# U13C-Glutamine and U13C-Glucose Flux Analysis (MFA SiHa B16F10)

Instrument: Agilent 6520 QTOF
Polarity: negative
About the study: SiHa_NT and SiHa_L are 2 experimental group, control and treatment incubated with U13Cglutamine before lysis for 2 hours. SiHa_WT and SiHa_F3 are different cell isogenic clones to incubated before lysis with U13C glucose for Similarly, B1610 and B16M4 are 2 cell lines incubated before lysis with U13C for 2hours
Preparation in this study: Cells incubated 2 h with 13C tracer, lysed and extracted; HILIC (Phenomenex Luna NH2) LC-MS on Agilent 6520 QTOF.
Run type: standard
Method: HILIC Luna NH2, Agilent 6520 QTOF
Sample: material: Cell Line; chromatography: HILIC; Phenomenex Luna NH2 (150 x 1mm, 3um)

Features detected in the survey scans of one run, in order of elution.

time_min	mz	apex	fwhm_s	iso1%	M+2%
18.35	214.920	2.1e3	44	-	-
18.35	261.133	1.7e3	52	-	-
18.35	489.299	1.3e3	7	-	-
18.35	257.935	1.3e3	20	-	-
18.35	552.809	1.2e3	6	-	-
18.36	288.920	1.7e3	38	-	-
18.36	461.290	1.6e3	106	-	-
18.36	413.832	1.3e3	13	-	-
18.36	438.971	1.3e3	20	-	-
18.36	492.803	1.1e3	64	-	-
18.36	491.805	1.0e3	58	-	-
18.38	133.015	1.7e3	40	-	-
18.38	377.191	1.3e3	27	-	-
18.38	275.886	1.3e3	24	-	-
18.38	273.019	1.0e3	8	-	-
18.40	447.276	1.4e3	70	-	-
18.40	463.274	1.2e3	26	-	-
18.41	473.853	1.7e3	18	-	-
18.41	313.993	1.3e3	57	-	-
18.41	491.301	1.2e3	21	-	-
18.41	699.390	1.1e3	84	-	-
18.41	316.929	9.9e2	10	-	-
18.43	208.941	2.5e3	58	-	-
18.43	475.307	2.1e3	38	-	-
18.43	413.844	1.4e3	10	-	-
18.43	594.779	9.7e2	44	-	-
18.45	330.911	1.2e3	37	-	-
18.45	157.127	1.2e3	12	-	-
18.45	255.240	1.2e3	12	-	-
18.46	395.874	2.4e3	78	-	-
18.46	390.970	1.7e3	20	-	-
18.46	202.059	1.2e3	26	-	-
18.46	210.981	1.1e3	15	-	-
18.48	418.255	1.4e3	14	-	-
18.48	438.969	1.3e3	15	-	-
18.48	449.285	1.2e3	64	-	-
18.48	93.040	1.1e3	74	-	-
18.48	247.057	1.0e3	9	-	-
18.50	116.967	1.4e3	67	-	-
18.50	489.292	1.3e3	15	-	-
18.50	352.994	1.1e3	12	-	-
18.50	168.970	9.8e2	27	-	-
18.51	297.012	1.4e3	16	-	-
18.51	175.169	1.0e3	13	-	-
18.51	205.051	9.7e2	16	-	-
18.53	155.065	1.3e3	8	-	-
18.53	252.929	1.2e3	43	-	-
18.53	463.280	1.2e3	5	-	-
18.53	484.960	1.1e3	17	-	-
18.53	217.106	1.1e3	26	-	-
18.53	257.933	1.0e3	10	-	-
18.55	257.930	1.1e3	8	-	-
18.56	208.074	2.3e3	9	-	-
18.56	297.007	1.6e3	11	-	-
18.58	296.000	1.3e3	25	-	-
18.58	316.969	1.2e3	4	-	-
18.60	289.062	1.5e3	9	-	-
18.60	134.051	1.4e3	18	-	-
18.60	261.128	1.1e3	7	-	-
18.60	459.308	1.1e3	18	-	-
18.60	820.047	1.0e3	24	-	-
18.61	418.248	1.1e3	9	-	-
18.65	390.965	1.2e3	12	-	-
18.65	291.111	1.1e3	8	-	-
18.68	177.046	2.3e3	13	-	-
18.68	519.325	1.1e3	10	-	-
18.70	294.002	2.3e3	23	-	-
18.70	377.189	1.2e3	15	-	-
18.70	489.301	1.1e3	10	-	-
18.71	85.035	1.2e3	23	-	-
18.71	433.282	1.2e3	12	-	-
18.71	304.177	1.1e3	6	-	-
18.71	240.877	1.1e3	23	-	-
18.73	413.882	1.2e3	11	-	-
18.73	623.375	1.1e3	67	54	-
18.75	270.949	1.6e3	17	-	-
18.75	155.065	1.3e3	13	-	-
18.75	420.237	1.1e3	31	-	-
18.76	463.276	1.4e3	31	-	-
18.78	440.879	1.0e3	95	-	-
18.80	186.979	2.0e3	111	-	-
18.80	489.294	1.1e3	8	-	-
18.81	147.034	2.0e3	12	-	-
18.83	417.269	1.1e3	42	-	-
18.83	433.277	1.0e3	13	-	-
18.85	519.332	1.2e3	13	-	-
18.85	138.940	1.2e3	76	-	-
18.86	214.923	1.8e3	8	-	-
18.86	502.932	1.7e3	34	-	-
18.86	277.128	1.5e3	12	-	-
18.86	289.060	1.4e3	16	-	-
18.88	186.983	2.0e3	22	-	-
18.88	318.897	1.5e3	45	-	-
18.88	489.303	1.2e3	7	-	-
18.90	197.042	2.5e3	24	-	-
18.90	211.083	2.2e3	24	-	-
18.90	185.994	1.3e3	20	-	-
18.90	133.011	1.3e3	32	-	-
18.90	225.050	9.8e2	6	-	-
18.91	419.922	9.8e2	18	-	-
18.93	444.919	2.2e3	18	-	-
18.93	227.949	1.5e3	17	-	-
18.93	244.957	1.4e3	10	-	-
18.93	370.981	1.2e3	8	-	-
18.93	341.950	1.2e3	7	-	-
18.93	413.881	1.0e3	9	-	-
18.95	206.974	1.6e3	17	-	-
18.95	330.914	1.2e3	24	-	-
18.95	228.946	1.1e3	11	-	-
18.95	96.974	1.0e3	29	-	-
18.95	459.304	9.8e2	8	-	-
18.96	478.889	1.6e3	20	-	-
18.96	400.911	1.4e3	17	-	-
18.96	442.871	1.0e3	27	-	-
18.98	444.927	2.1e3	10	-	-
18.98	365.944	1.1e3	19	-	-
18.98	287.966	1.0e3	17	-	-
19.00	522.896	1.2e3	20	-	-
19.01	270.946	2.1e3	137	-	-
19.01	345.022	2.0e3	12	-	-
19.01	261.133	1.7e3	8	-	-
19.01	348.924	1.6e3	33	-	-
19.01	257.933	1.5e3	32	-	-
19.03	316.934	9.8e2	14	-	-
19.05	256.965	1.8e3	12	-	-
19.05	273.015	1.3e3	18	-	-
19.05	434.976	1.2e3	49	-	-
19.05	476.296	1.1e3	16	-	-
19.05	477.288	1.1e3	46	-	-
19.06	270.944	1.8e3	12	-	-
19.06	210.932	1.0e3	34	-	-
19.08	133.014	1.3e3	25	-	-
19.08	313.997	1.1e3	6	-	-
19.10	265.008	2.5e3	19	-	-
19.10	356.999	1.5e3	93	-	-
19.10	210.937	1.3e3	10	-	-
19.10	332.987	1.1e3	20	-	-
19.10	519.325	9.8e2	12	-	-
19.11	157.128	1.1e3	54	-	-
19.13	461.294	1.6e3	37	-	-
19.13	235.117	1.1e3	61	-	-
19.15	275.886	1.3e3	36	-	-
19.15	447.270	1.0e3	9	-	-
19.16	233.050	1.6e3	8	-	-
19.16	240.873	1.4e3	16	-	-
19.16	491.302	1.1e3	59	-	-
19.16	364.896	1.1e3	43	-	-
19.16	259.925	1.0e3	9	-	-
19.16	313.991	1.0e3	7	-	-
19.16	238.876	9.8e2	27	-	-
19.16	462.277	9.7e2	21	-	-
19.18	138.943	1.3e3	19	-	-
19.18	276.885	1.0e3	58	-	-
19.20	186.980	2.2e3	35	-	-
19.20	377.192	1.4e3	34	-	-
19.20	289.067	1.4e3	5	-	-
19.20	250.080	9.9e2	31	-	-
19.23	214.920	2.4e3	33	-	-
19.23	475.304	2.0e3	77	-	-
19.23	208.940	2.0e3	33	-	-
19.23	116.968	1.7e3	44	-	-
19.23	175.168	1.1e3	34	-	-
19.25	211.081	1.9e3	15	-	-
19.25	209.073	1.4e3	70	-	-
19.25	489.290	1.3e3	22	-	-
19.25	433.275	1.2e3	14	-	-
19.25	209.014	9.9e2	15	-	-
19.26	519.331	1.4e3	22	-	-
19.26	304.175	1.3e3	23	-	-
19.26	295.896	1.3e3	32	-	-
19.26	275.023	1.2e3	7	-	-
19.26	210.977	1.1e3	28	-	-
19.26	420.232	9.8e2	7	-	-
19.30	465.287	1.1e3	41	-	-
19.30	455.841	1.0e3	28	-	-
19.30	612.787	9.9e2	9	-	-
19.30	254.910	9.8e2	35	-	-
19.31	313.993	1.3e3	14	-	-
19.31	235.926	1.0e3	10	-	-
19.31	168.971	1.0e3	25	-	-
19.33	263.107	2.0e3	18	-	-
19.33	291.107	1.6e3	45	-	-
19.33	416.876	1.1e3	9	-	-
19.33	446.254	9.9e2	11	-	-
19.35	208.942	2.1e3	5	-	-
19.35	256.965	1.6e3	12	-	-
19.35	552.810	1.4e3	13	-	-
19.35	492.805	1.4e3	29	-	-
19.36	211.084	1.9e3	12	-	-
19.36	256.968	1.4e3	8	-	-
19.36	276.888	1.1e3	13	-	-
19.40	448.267	1.4e3	43	-	-
19.40	323.935	1.2e3	15	-	-
19.41	214.919	2.4e3	8	-	-
19.41	478.889	2.1e3	21	33	-
19.41	78.965	2.0e3	21	-	-
19.41	334.150	1.9e3	136	-	-
19.43	275.020	1.0e3	47	-	-
19.45	489.301	1.4e3	26	-	-
19.46	148.969	2.3e3	17	-	-
19.46	361.195	1.9e3	105	-	-
19.46	463.274	1.5e3	133	-	-
19.46	348.922	1.2e3	12	-	-
19.46	440.881	1.2e3	12	-	-
19.46	377.188	1.0e3	9	-	-
19.46	496.899	9.8e2	17	-	-
19.48	261.131	1.7e3	28	-	-
19.48	291.104	1.6e3	15	-	-
19.50	240.876	1.3e3	22	-	-
19.50	452.302	1.1e3	17	-	-
19.51	340.984	1.4e3	12	-	-
19.51	416.880	1.0e3	25	-	-
19.53	459.313	1.2e3	11	-	-
19.53	477.293	1.1e3	19	-	-
19.53	519.334	1.1e3	10	-	-
19.53	420.232	1.0e3	54	-	-
19.55	345.019	2.1e3	66	-	-
19.55	413.877	1.2e3	10	-	-
19.55	440.873	1.1e3	7	-	-
19.56	208.939	2.2e3	16	-	-
19.56	448.006	1.9e3	18	-	-
19.56	211.082	1.8e3	16	-	-
19.56	552.817	1.8e3	40	-	-
19.56	304.172	1.3e3	24	-	-
19.56	607.379	1.3e3	6	-	-
19.56	447.278	1.2e3	21	-	-
19.58	192.076	2.4e3	7	-	-
19.58	491.806	1.7e3	41	-	-
19.58	377.192	1.4e3	27	-	-
19.58	289.069	1.4e3	10	-	-
19.58	291.110	1.2e3	8	-	-
19.58	259.927	1.2e3	21	-	-
19.60	194.909	2.3e3	9	-	-
19.60	581.977	1.7e3	19	-	-
19.60	277.126	1.6e3	36	-	-
19.60	288.911	1.4e3	16	-	-
19.60	295.894	1.4e3	13	-	-
19.60	330.910	1.4e3	32	-	-
19.60	458.832	1.2e3	40	-	-
19.60	235.924	1.1e3	11	-	-
19.60	178.990	9.7e2	8	-	-
19.60	150.939	9.7e2	17	-	-
19.61	265.009	2.5e3	22	-	-
19.61	431.840	2.0e3	43	-	-
19.61	261.133	1.7e3	6	-	-
19.61	257.935	1.4e3	18	-	-
19.61	438.972	1.4e3	10	-	-
19.61	276.884	1.3e3	16	-	-
19.61	489.292	1.2e3	17	-	-
19.63	214.918	2.5e3	9	-	-
19.63	461.290	1.6e3	13	-	-
19.63	434.973	1.2e3	12	-	-
19.63	399.869	1.1e3	30	-	-
19.65	479.300	1.6e3	20	-	-
19.65	433.277	1.3e3	33	-	-
19.65	93.039	1.1e3	77	-	-
19.66	259.922	1.0e3	6	-	-
19.66	417.266	1.0e3	32	-	-
19.68	880.023	2.3e3	5	-	-
19.68	1030.014	1.8e3	4	-	-
19.68	449.288	1.5e3	48	-	-
19.68	248.976	1.3e3	26	-	-
19.68	313.988	1.1e3	12	-	-
19.68	348.919	1.1e3	12	-	-
19.68	997.015	1.0e3	19	-	-
19.68	210.929	9.9e2	7	-	-
19.70	519.328	1.2e3	40	-	-
19.70	476.298	1.1e3	22	-	-
19.70	477.286	1.1e3	7	-	-
19.70	389.220	1.0e3	45	-	-
19.70	334.940	9.6e2	19	-	-
19.71	447.275	1.4e3	43	-	-
19.71	225.048	1.1e3	19	-	-
19.73	413.836	2.1e3	14	-	-
19.73	489.299	1.2e3	9	-	-
19.73	372.952	9.8e2	9	-	-
19.75	202.060	1.2e3	69	-	-
19.75	209.066	1.2e3	6	-	-
19.75	332.987	1.0e3	37	-	-
19.76	416.875	1.1e3	13	-	-
19.78	196.910	2.0e3	57	-	-
19.78	479.305	1.4e3	14	-	-
19.78	168.970	1.1e3	17	-	-
19.78	133.011	1.0e3	16	-	-
19.80	240.875	1.4e3	22	-	-
19.80	377.188	1.3e3	30	-	-
19.80	273.018	1.3e3	7	-	-
19.81	318.156	2.2e3	7	-	-
19.81	364.894	1.2e3	29	-	-
19.83	291.108	1.5e3	10	-	-
19.86	186.979	2.4e3	38	-	-
19.86	418.253	1.4e3	81	-	-
19.86	209.070	1.2e3	6	-	-
19.86	217.106	1.1e3	32	-	-
19.86	175.167	1.1e3	108	-	-
19.86	220.070	1.0e3	27	-	-
19.88	318.893	1.6e3	45	-	-
19.88	273.015	1.1e3	15	-	-
19.88	450.938	1.0e3	28	-	-
19.90	138.940	1.7e3	25	-	-
19.91	431.839	2.3e3	33	-	-
19.91	256.965	1.7e3	16	-	-
19.91	448.268	1.5e3	29	-	-
19.91	437.976	1.5e3	190	-	-
19.91	304.176	1.3e3	37	-	-
19.91	316.932	1.2e3	99	-	-
19.93	233.053	1.8e3	15	-	-
19.93	628.750	1.3e3	51	-	-
19.95	275.888	1.3e3	10	-	-
19.96	248.980	1.2e3	19	-	-
19.96	434.973	1.1e3	8	-	-
19.96	133.014	1.0e3	10	-	-
19.96	424.562	1.0e3	20	-	-
19.98	404.986	9.7e2	79	-	-
20.00	194.912	2.4e3	8	-	-
20.00	420.097	2.3e3	36	-	-
20.00	146.033	1.7e3	156	-	-
20.00	165.051	1.0e3	12	-	-
20.00	477.295	1.0e3	13	-	-
20.01	211.082	1.9e3	84	-	-
20.01	257.933	1.4e3	20	-	-
20.01	330.913	1.3e3	19	-	-
20.01	276.885	1.2e3	21	-	-
20.01	433.277	1.1e3	8	-	-
20.01	372.960	1.1e3	10	-	-
20.03	313.993	1.1e3	27	-	-
20.05	461.290	1.5e3	27	-	-
20.05	277.125	1.3e3	7	-	-
20.05	551.788	1.0e3	6	-	-
20.06	208.940	1.7e3	90	-	-
20.06	489.291	1.4e3	33	-	-
20.06	418.251	1.2e3	28	-	-
20.06	415.049	1.0e3	8	-	-
20.08	440.879	1.4e3	44	-	-
20.08	438.969	1.4e3	33	-	-
20.08	330.907	1.3e3	10	-	-
20.11	434.045	2.3e3	19	-	-
20.11	318.891	1.8e3	19	-	-
20.11	623.378	1.1e3	52	-	-
20.11	296.084	1.0e3	24	-	-
20.13	405.063	1.8e3	21	-	-
20.13	361.195	1.8e3	149	-	-
20.13	473.037	1.4e3	17	70	-
20.13	273.014	1.4e3	22	-	-
20.13	377.196	1.3e3	7	-	-
20.13	476.294	1.2e3	15	-	-
20.13	286.111	9.9e2	8	-	-
20.15	512.022	1.7e3	23	-	-
20.15	339.901	9.7e2	18	-	-
20.15	157.129	9.7e2	22	-	-
20.16	59.019	2.4e3	79	-	-
20.16	490.542	1.7e3	26	-	-
20.16	408.892	1.6e3	10	-	-
20.16	489.295	1.4e3	35	-	-
20.16	607.385	1.3e3	41	-	-
20.16	372.954	1.3e3	9	-	-
20.16	502.521	1.2e3	15	-	-
20.16	491.302	1.1e3	12	-	-
20.16	832.072	1.1e3	20	-	-
20.18	520.527	1.6e3	21	48	-
20.18	404.232	1.4e3	20	-	-
20.18	330.913	1.4e3	17	-	-
20.18	348.923	1.3e3	51	-	-
20.18	336.035	1.0e3	16	-	-
20.20	529.532	1.9e3	19	40	-
20.20	332.020	1.8e3	27	-	-
20.20	340.982	1.7e3	18	-	-
20.20	550.511	1.6e3	18	47	-
20.20	388.549	1.4e3	12	-	-
20.20	434.980	1.4e3	13	-	-
20.20	416.878	1.3e3	17	-	-
20.20	248.978	1.2e3	47	-	-
20.20	455.838	1.2e3	44	-	-
20.20	728.153	1.0e3	24	-	-
20.21	830.101	1.9e3	22	35	-
20.21	502.517	1.4e3	20	-	-
20.21	578.821	1.2e3	54	51	45
20.23	776.109	2.1e3	23	-	-
20.23	398.957	1.7e3	16	-	-
20.23	449.292	1.4e3	29	-	-
20.23	434.974	1.4e3	14	41	-
20.23	252.930	1.1e3	50	-	-
20.23	541.509	1.1e3	20	76	-
20.23	434.542	1.0e3	17	-	-
20.23	209.071	1.0e3	15	-	-
20.25	277.126	1.4e3	19	-	-
20.25	450.936	1.3e3	29	-	-
20.25	254.027	1.1e3	42	-	-
20.26	133.013	1.3e3	28	-	-
20.26	521.020	1.1e3	9	-	-
20.26	418.244	1.0e3	11	-	-
20.28	170.009	1.1e3	34	-	-
20.28	395.549	1.1e3	7	-	-
20.30	431.841	2.5e3	18	-	-
20.30	194.930	2.0e3	10	-	-
20.30	289.063	1.2e3	13	-	-
20.31	408.889	1.5e3	132	-	-
20.31	388.553	1.4e3	22	-	-
20.31	293.048	1.0e3	39	-	-
20.33	259.926	1.4e3	46	-	-
